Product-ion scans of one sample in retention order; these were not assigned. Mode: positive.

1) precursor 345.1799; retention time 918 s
strong (>30%): 105.080 109.098 259.136 269.103 275.197 285.123 286.139 291.185 293.216 301.150 309.191 311.215 325.185 326.192 327.204
medium (5-30%): 91.053 107.088 130.075 131.094 283.138 298.154 343.219

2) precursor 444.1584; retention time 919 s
strong (>30%): 95.010 426.146
medium (5-30%): 129.072 130.059 156.087 297.120 427.149 442.359
weak (<5%): 91.052 96.015 265.108 267.136 293.101 325.149 354.129 367.154 386.186 402.157 424.222 428.141 429.281 442.208

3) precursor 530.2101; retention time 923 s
strong (>30%): 314.131 342.127
medium (5-30%): 277.099 278.107 315.133 343.131
weak (<5%): 296.127 316.137 344.132

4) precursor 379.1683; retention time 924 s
strong (>30%): 91.052 103.052 120.086 282.086 341.249 362.175 377.321
medium (5-30%): 92.055 105.019 115.077 130.058 264.143 273.166 277.177 291.105 291.204 300.195 332.214 335.152 344.192 361.120 377.108

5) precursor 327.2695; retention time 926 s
strong (>30%): 105.070 119.072 275.202 280.138 309.240 310.223 327.269
medium (5-30%): 103.060 106.076 107.078 112.040 115.101 117.071 262.103 267.200 268.115 283.135 284.252 293.185 298.227 307.184 311.250

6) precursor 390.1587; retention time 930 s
strong (>30%): 103.051 105.070 335.232 353.245 371.247 372.153
medium (5-30%): 91.051 101.064 107.047 144.074 149.024 291.174 299.189 307.158 319.144 325.186 329.187 336.253 343.207 354.126 355.292 373.211

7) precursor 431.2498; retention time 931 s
strong (>30%): 170.103
medium (5-30%): 128.064 129.068 130.067 143.087 144.084 154.070 155.077 168.088 171.105 229.142 339.271 414.303 415.309
weak (<5%): 105.069 107.086 115.054 142.073 156.085 158.096 321.261 340.279

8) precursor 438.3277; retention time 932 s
strong (>30%): 105.070 349.259 367.261
medium (5-30%): 91.052 95.084 107.086 117.069 121.102 131.083 280.143 284.167 285.181 293.185 321.250 339.262 350.246 368.266 369.275 385.277 403.260 419.264 420.245

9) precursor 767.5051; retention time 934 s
strong (>30%): 550.403 551.411 767.504
medium (5-30%): 126.095 271.211 385.311 439.324 481.347 532.394 533.406 552.417
weak (<5%): 146.067 158.068 253.193 272.210 403.322 438.316 496.363 497.375 514.383 515.383 749.487

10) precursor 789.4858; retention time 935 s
strong (>30%): 572.390 573.396 789.491
medium (5-30%): 353.238 354.233 357.249 358.249 421.296 456.333 484.351 498.341 555.377 556.382 557.378 558.375 574.392
weak (<5%): 289.170 393.209 457.313 460.252 461.205 529.354

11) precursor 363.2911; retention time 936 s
strong (>30%): 91.049 95.083 97.065 99.084 105.069 107.088 109.098 116.046 119.082 131.081 133.102 187.121 273.106 275.106 279.232 280.239 304.142 305.138 327.248 345.267 361.142
medium (5-30%): 123.118

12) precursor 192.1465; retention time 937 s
strong (>30%): 91.052 119.051
medium (5-30%): 92.057 100.077 120.059
weak (<5%): 93.069 95.085 103.055 105.076 117.043 123.072 135.097

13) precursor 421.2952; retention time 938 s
strong (>30%): 421.295
medium (5-30%): 353.264 385.310
weak (<5%): 95.080 271.143 275.208 280.122 286.148 295.116 315.185 351.222 369.254 370.245 371.276 374.165 375.165 376.105 386.312 387.247 388.253 403.284 419.264

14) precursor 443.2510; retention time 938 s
strong (>30%): 95.077 105.077 115.055 119.084 120.078 130.071 182.101 241.132 269.107 294.098 327.263 345.278 351.155 363.269 371.270 379.196 400.284 407.264 424.169 427.251 428.257 441.227

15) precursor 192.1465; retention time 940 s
strong (>30%): 91.053 119.051
medium (5-30%): 100.075 120.056
weak (<5%): 92.057 101.079 105.069 115.061

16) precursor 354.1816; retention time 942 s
strong (>30%): 106.068 132.082
medium (5-30%): 105.069 108.043 115.050 117.060 119.050 130.062 131.078 138.097 160.078 273.185 290.205 291.195 295.208 296.167 311.141 319.217 321.266 335.158 336.210 352.233

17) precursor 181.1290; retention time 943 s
strong (>30%): 91.052 93.065 95.056 96.061 103.053 104.051 105.066 107.075 108.079 111.099 112.108 119.088 121.084 135.116
medium (5-30%): 97.013 109.067 110.065 111.983 115.058 120.042 136.070 163.116

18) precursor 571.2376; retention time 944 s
strong (>30%): 325.158 326.167 340.117 367.171 368.159 369.127 395.147 543.234 571.232
medium (5-30%): 275.126 295.136 297.158 339.121 341.135 353.200 370.121 499.319 512.214 513.201 517.320 544.248 569.267

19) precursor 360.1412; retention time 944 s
strong (>30%): 279.231 314.123 315.138 360.146
medium (5-30%): 91.052 95.083 103.051 105.059 107.094 111.048 120.085 144.089 273.111 280.228 285.101 287.082 288.096 299.120 343.072 343.174 344.106 358.166

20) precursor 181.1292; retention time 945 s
strong (>30%): 91.052 95.079 105.070 107.085
medium (5-30%): 92.056 93.066 94.069 96.086 97.063 103.056 104.062 108.092 111.086 115.047 121.098 122.068 135.120 139.081
weak (<5%): 109.099 117.062 133.069 163.116

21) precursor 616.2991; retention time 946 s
strong (>30%): 414.183 415.194
medium (5-30%): 287.113 288.293 340.134 355.144 356.153 416.191 614.303
weak (<5%): 120.079 266.124 288.109 297.141 309.194 341.146 353.125 353.222 361.156 412.167 413.135 417.250 616.302

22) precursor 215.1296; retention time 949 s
strong (>30%): 103.054 128.065 130.068
medium (5-30%): 95.083 102.042 107.083 108.110 115.055 117.064 123.087 127.050 129.083 144.108 154.074 155.063 156.088 157.088 173.112
weak (<5%): 104.081 109.075 128.963 172.095

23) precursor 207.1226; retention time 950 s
strong (>30%): 105.063 115.062
medium (5-30%): 96.034 96.095 99.011 102.033 103.066 106.073 107.055 108.061 110.045 116.055 120.083 122.096 128.058 129.055 130.086 132.163 139.058 140.036 179.110

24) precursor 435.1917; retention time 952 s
strong (>30%): 109.112 130.067 131.078 143.072 158.087 271.119 275.081 287.201 339.274 415.311 433.293
medium (5-30%): 91.057 118.060 144.084 174.043 270.097 297.118 304.125 373.228 374.217 416.342 418.129

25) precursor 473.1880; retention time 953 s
strong (>30%): 330.125 358.122
medium (5-30%): 130.063 285.135 293.204 331.131 431.253 453.256 455.231 471.240
weak (<5%): 119.086 154.075 270.123 284.205 300.137 312.094 354.136 359.116 384.197 437.231 455.346 470.280

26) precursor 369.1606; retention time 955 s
strong (>30%): 266.131
medium (5-30%): 267.133 294.126 350.210 367.244
weak (<5%): 268.135 295.121 333.220

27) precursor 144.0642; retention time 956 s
strong (>30%): 112.018 113.036 126.036

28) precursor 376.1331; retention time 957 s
strong (>30%): 330.128 376.135
medium (5-30%): 167.064 331.129
weak (<5%): 312.120 332.140

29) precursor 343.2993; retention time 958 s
strong (>30%): 95.084 105.068 240.228 291.204
medium (5-30%): 91.051 98.055 99.041 109.110 120.044 121.065 142.030 263.197 290.177 296.138 297.158 298.134 307.180 309.201 323.171 325.194 326.187 341.205

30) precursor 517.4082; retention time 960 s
strong (>30%): 517.407
medium (5-30%): 483.400 499.395 501.412
weak (<5%): 91.048 105.069 128.108 129.102 145.149 146.095 298.103 313.126 317.123 319.248 321.263 372.169 481.403 484.403 500.194 500.405 502.399 515.219

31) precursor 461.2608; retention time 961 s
strong (>30%): 130.067 156.087
medium (5-30%): 129.072 131.069 144.082 173.109 243.157 315.129 425.252 443.249 459.284
weak (<5%): 105.069 109.058 114.057 120.078 266.115 281.202 285.120 345.136 403.157 426.261 429.228

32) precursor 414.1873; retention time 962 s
strong (>30%): 355.150
medium (5-30%): 129.070 130.068 282.105 327.115 339.113 340.130 356.155 412.204 414.191
weak (<5%): 105.073 156.085 283.145 313.107 326.096 341.119 342.147 343.163 344.158 353.157 357.150 396.216

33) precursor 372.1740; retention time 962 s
strong (>30%): 128.051 372.174
medium (5-30%): 129.057 287.118 299.120 316.148
weak (<5%): 91.051 105.068 130.055 133.047 156.049 288.119 293.207 300.120 317.150 353.252 355.251 370.197

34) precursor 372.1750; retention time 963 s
strong (>30%): 128.052 372.174
medium (5-30%): 129.058 287.122 299.121 300.125 316.146
weak (<5%): 91.052 101.036 105.064 130.067 133.057 146.067 156.049 157.052 288.117 317.151 353.246 354.252 355.245 370.170

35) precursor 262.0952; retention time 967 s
strong (>30%): 126.039 262.092
medium (5-30%): 99.025 127.042
weak (<5%): 97.009 113.034 128.039

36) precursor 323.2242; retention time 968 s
strong (>30%): 279.093 280.104 321.157
medium (5-30%): 95.055 103.051 113.029 130.067 135.087 141.119 143.946 146.094 154.096 156.100 263.107 269.108 271.213 281.126 293.135 304.110 305.190 306.203 307.071

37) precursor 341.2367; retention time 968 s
strong (>30%): 91.052 95.081 105.068 123.085 263.207 282.128 284.122 287.197 295.084 305.216 306.240 323.235 324.247 325.188 341.233
medium (5-30%): 107.082 109.099 111.101 135.087 277.192 294.027 315.112

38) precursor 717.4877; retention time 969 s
strong (>30%): 323.223 341.231
medium (5-30%): 265.106 273.196 300.118 324.225 342.220 349.203 353.233 359.235 360.220 372.199 374.204 393.153 491.194 500.325 514.233 515.221 516.239 700.380 714.443 715.374

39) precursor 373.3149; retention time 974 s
strong (>30%): 105.067 106.071 107.082 121.096 128.056 129.064 282.119 293.222 314.199 337.231 338.314 343.209 355.263 356.243 356.305
medium (5-30%): 111.047 287.133 292.197 299.132 303.108 319.233 344.201

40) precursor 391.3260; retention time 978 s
strong (>30%): 355.269 356.275
medium (5-30%): 91.047 118.060 134.063 277.220 287.129 337.246 353.287 354.235 355.105 357.169 372.217 373.283 374.257
weak (<5%): 121.028 149.026 271.177 273.224 293.231 313.140 319.235

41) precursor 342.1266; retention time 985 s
strong (>30%): 95.085 104.046 107.079 268.139 273.185 289.170 291.193 293.205 297.168 305.248 307.208 309.214 312.256 314.126 324.232 324.352 325.179 326.269 340.207
medium (5-30%): 273.095 294.188 303.014

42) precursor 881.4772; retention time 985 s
strong (>30%): 314.131 315.132 473.185 474.192
medium (5-30%): 316.142 342.128 343.122 363.292 409.078 413.187 475.204
weak (<5%): 317.136 351.219 421.311 430.320 458.261 476.321 477.298 483.248 489.403 553.199 556.221

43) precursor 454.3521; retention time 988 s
strong (>30%): 97.059 105.076 131.077 275.199 280.143 281.150 296.083 308.131 319.229 337.259 339.177 350.128 355.282 365.274 383.254 401.267 402.268 403.315 419.273
medium (5-30%): 420.305 422.211 452.237

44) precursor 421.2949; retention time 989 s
strong (>30%): 371.259 421.296
medium (5-30%): 335.239 353.256 355.264 389.273 403.294
weak (<5%): 105.069 107.084 309.082 371.021 373.284 401.156 404.281 419.182

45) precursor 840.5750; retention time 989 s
strong (>30%): 431.283 432.284 433.291
medium (5-30%): 434.276 435.190
weak (<5%): 312.201 355.255 357.352 369.176 373.269 406.213 436.283 441.313 469.404 473.286 534.160

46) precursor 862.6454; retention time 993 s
strong (>30%): 454.357 455.361
medium (5-30%): 456.366
weak (<5%): 455.217 457.357

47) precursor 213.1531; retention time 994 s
strong (>30%): 98.057 115.060 116.052
medium (5-30%): 95.050 103.040 117.997 119.085 126.062 138.126 140.048 140.998 141.070 142.105 168.072 198.945

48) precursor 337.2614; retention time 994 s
strong (>30%): 101.059 105.069 107.049 214.885 262.104 264.105 265.105 266.129 278.130 283.205 294.146 295.169 299.260 304.178 309.271 319.240 337.258
medium (5-30%): 237.079 276.066 291.228 320.243 335.235

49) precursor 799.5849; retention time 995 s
strong (>30%): 355.268 373.284 394.258 426.329
medium (5-30%): 180.898 277.226 304.105 319.239 331.175 356.274 373.159 374.185 374.286 375.173 377.370 390.286 391.197 391.276 392.237 393.221 420.204 523.221

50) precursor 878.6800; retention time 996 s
strong (>30%): 355.264 356.274 363.310 364.306 381.319 382.318 383.318 399.333 400.336 417.345 418.347 470.387 471.393 472.391 862.656 863.654 864.663
medium (5-30%): 373.283 374.279 426.323 427.322 454.371

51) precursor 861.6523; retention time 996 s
strong (>30%): 454.356 455.358
medium (5-30%): 364.309 381.322 382.318 399.327 400.333 418.347 456.360
weak (<5%): 355.267 356.266 363.309 383.319 417.343 419.301 420.292 455.201

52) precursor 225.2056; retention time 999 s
strong (>30%): 100.113 101.115 102.049
medium (5-30%): 93.075 97.068 100.052 100.917 103.058 115.041 128.052 131.091 143.119 145.116

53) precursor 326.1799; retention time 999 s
strong (>30%): 294.153 326.178
medium (5-30%): 295.156
weak (<5%): 91.052 104.045 105.069 119.087 130.067 144.075 146.068 154.075 156.074 168.082 255.207 266.164 273.208 275.199 293.209 296.143 297.125 298.178 324.173

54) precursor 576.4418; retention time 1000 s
strong (>30%): 540.425 558.430 559.444 576.437
medium (5-30%): 128.108 283.128 285.105 287.112 342.164 355.265 372.182 373.276 374.157 375.156 541.420 542.437 560.443
weak (<5%): 145.142 269.113 339.275 373.174 397.294

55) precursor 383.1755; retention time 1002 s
strong (>30%): 266.129
medium (5-30%): 267.135 294.128
weak (<5%): 105.071 268.116 295.137 363.316 365.225

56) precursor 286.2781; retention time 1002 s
strong (>30%): 268.267 269.266 286.276
weak (<5%): 100.067 270.280

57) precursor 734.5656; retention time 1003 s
strong (>30%): 355.268 373.278 426.326
medium (5-30%): 255.212 326.270 356.268 374.279 391.280 427.327 699.531 717.543 718.536
weak (<5%): 273.225 293.215 309.211 311.213 325.185 326.173 327.263 337.245 428.335 700.499

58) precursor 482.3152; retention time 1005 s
strong (>30%): 303.234
medium (5-30%): 267.211 285.224 304.237 413.304 431.321
weak (<5%): 105.075 107.088 109.103 119.086 131.086 286.226 344.267

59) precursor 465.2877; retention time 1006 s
strong (>30%): 414.305
medium (5-30%): 303.235 339.272 415.308 432.315
weak (<5%): 105.070 107.086 285.223 304.236 321.255 433.315

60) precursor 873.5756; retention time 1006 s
strong (>30%): 414.303 450.328
medium (5-30%): 339.270 355.268 415.309 432.317 433.322 451.329 467.352 468.356 858.605
weak (<5%): 321.257 340.277 373.278 426.325 859.618

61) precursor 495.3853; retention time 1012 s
strong (>30%): 414.303 415.312
medium (5-30%): 295.139 416.311 432.322 433.321
weak (<5%): 105.076 107.089 108.091 266.159 278.126 292.180 299.201 304.184 339.275 430.242 434.193 443.312 475.160 476.189 479.235 493.235

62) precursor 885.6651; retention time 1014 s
strong (>30%): 400.326 401.335 402.330 414.305 432.311 436.343 437.344 438.346 450.329
medium (5-30%): 340.285 341.266 416.315 418.334 419.324 421.293 433.320 438.226 439.215 440.236 451.331 452.331 472.305

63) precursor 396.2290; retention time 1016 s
strong (>30%): 91.050 95.045 98.098 110.070 114.092 129.064 194.135 258.080 298.241 317.232 325.224 334.235 338.202 339.197 345.275 352.248 353.295 362.298 377.240 378.170 379.238 394.306

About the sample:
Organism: Micromonospora craterilacus
Mass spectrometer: micrOTOF-Q II
Preparation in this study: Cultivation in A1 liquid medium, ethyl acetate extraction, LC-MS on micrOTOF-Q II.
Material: culture extract
Extract: ethyl acetate
Medium: A1 liquid medium
Title: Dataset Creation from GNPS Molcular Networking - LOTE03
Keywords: Marine, Bacteria
